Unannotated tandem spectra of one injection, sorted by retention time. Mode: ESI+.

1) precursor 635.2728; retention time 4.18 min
m/z (Th)  int
635.2737  999
626.2690  79
570.2625  94
569.7570  99
569.2571  208
555.1229  70
441.0949  60
381.0742  80
363.0589  70
321.0559  85
272.0672  62
269.1884  72
145.0480  138
85.0282   54

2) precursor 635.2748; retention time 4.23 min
m/z (Th)  int
635.2742  999
633.3327  53
570.2546  71
569.7507  149
569.2535  283
554.2476  27
495.0912  30
289.2196  56
279.0363  30
146.0561  30
145.0491  67
127.0412  45
97.0307   36
85.0289   41

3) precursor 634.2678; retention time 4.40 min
m/z (Th)  int
634.2670  999
569.2495  60
568.7445  227
568.2452  411
553.2386  89
487.2259  171
424.7198  56
127.0373  66

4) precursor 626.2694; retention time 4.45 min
m/z (Th)  int
626.2684  501
624.0327  243
623.0326  876
556.1274  224
555.1227  999
541.0098  118
536.7368  136
536.2380  288
441.0932  217
423.0821  203
397.3114  117
363.0621  87
254.1989  108
253.1944  457

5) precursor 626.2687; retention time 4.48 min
m/z (Th)  int
626.2670  222
624.0319  242
623.0312  999
556.1259  177
555.1228  688
541.0096  98
536.7385  72
536.2379  129
441.0905  134
423.0800  143
397.3107  67
363.0600  72
254.1975  87
253.1947  291

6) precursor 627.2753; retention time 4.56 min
m/z (Th)  int
627.2781  639
625.0338  181
624.0292  999
574.1423  152
573.1334  619
556.1239  156
555.1238  673
441.0876  383
423.0839  346
363.0571  144
279.0391  142
255.2111  625
253.1947  263
161.1322  173

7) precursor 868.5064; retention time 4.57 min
m/z (Th)  int
868.5039  999
868.2937  6

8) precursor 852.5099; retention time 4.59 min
m/z (Th)  int
852.5108  999
850.4935  7

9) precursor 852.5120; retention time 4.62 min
m/z (Th)  int
852.5110  999
235.0998  9
205.0862  15

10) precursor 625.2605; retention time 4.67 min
m/z (Th)  int
623.0307  233
622.0286  999
558.0145  38
555.1253  14
541.0092  18
540.0056  108
477.9885  43
475.9928  23
455.9872  21
415.9721  17
413.9763  17
393.9697  21
351.9614  11
331.9536  15

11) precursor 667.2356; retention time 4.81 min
m/z (Th)  int
667.2377  262
623.0320  213
622.0294  999
558.0153  31
540.0096  50
477.9907  32
441.1547  35
440.1461  75

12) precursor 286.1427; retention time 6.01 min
m/z (Th)  int
286.1461  117
202.0555  182
201.0544  999
201.0111  44
173.0594  48
171.0451  242
159.0475  55
151.0996  57
149.0080  56
143.0505  230
135.0455  415
115.0538  186

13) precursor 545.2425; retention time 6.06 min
m/z (Th)  int
545.2422  999
531.2932  89
480.2269  76
479.7251  173
479.2232  562
464.2179  116
398.6941  125
398.2016  180
381.0631  68
338.0913  55
335.1838  86
263.0596  68
158.9975  100
127.0396  49

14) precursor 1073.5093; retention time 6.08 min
m/z (Th)  int
1073.5157 999
434.3347  107
433.3333  49
417.3313  43
416.3250  44
415.3241  79
325.1170  45
295.1030  61

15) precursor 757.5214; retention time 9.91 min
m/z (Th)  int
757.5150  999
659.5992  42
505.3371  36
331.2082  36
185.0781  41
184.0732  486

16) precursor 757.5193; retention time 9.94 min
m/z (Th)  int
757.5161  999
447.2938  54
185.0731  66
184.0745  633

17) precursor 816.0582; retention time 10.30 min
m/z (Th)  int
816.0607  819
738.5134  31
629.5380  32
563.3737  36
389.2568  37
284.8107  35
190.9040  43
185.0752  51
184.0735  999

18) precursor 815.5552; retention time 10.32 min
m/z (Th)  int
815.5605  999
505.3294  32
447.2952  45
389.2560  40
185.0763  112
184.0736  856
117.0909  41

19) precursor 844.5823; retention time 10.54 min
m/z (Th)  int
844.5821  999
505.3383  64
184.0760  64
117.0894  41

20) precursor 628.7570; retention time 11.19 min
m/z (Th)  int
628.7627  999
467.3102  47
380.2426  52
371.2377  46

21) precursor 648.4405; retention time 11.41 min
m/z (Th)  int
648.7723  544
648.4409  674
648.3433  39
648.1046  999
647.7552  157
647.4246  182

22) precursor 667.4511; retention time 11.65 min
m/z (Th)  int
667.7850  999
667.4517  685
667.1052  379
666.7704  382

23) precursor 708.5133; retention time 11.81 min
m/z (Th)  int
706.1476  39
665.4657  104
664.4581  410
663.4543  893
609.3915  62
608.3958  390
607.3930  999
553.3315  71
552.3312  348
551.3270  851
497.2647  38
496.2741  184
495.2655  637
439.2018  110

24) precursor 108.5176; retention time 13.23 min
m/z (Th)  int
106.0162  319
102.9582  229
99.9480   333
97.0099   999
90.9490   210
88.0065   399
87.0055   347
57.9361   359

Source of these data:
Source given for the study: food fermentation metagenome
MS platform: maXis
Preparation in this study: Standard ethanol extraction; C18 reversed-phase UHPLC, Bruker maXis Impact, positive polarity data-dependent LC-MS/MS.
Run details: method: maXis Impact, C18 RP-UHPLC, positive mode LC-MS/MS; extract: ethanol
Data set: GFOP - Food - Plate4 fermented
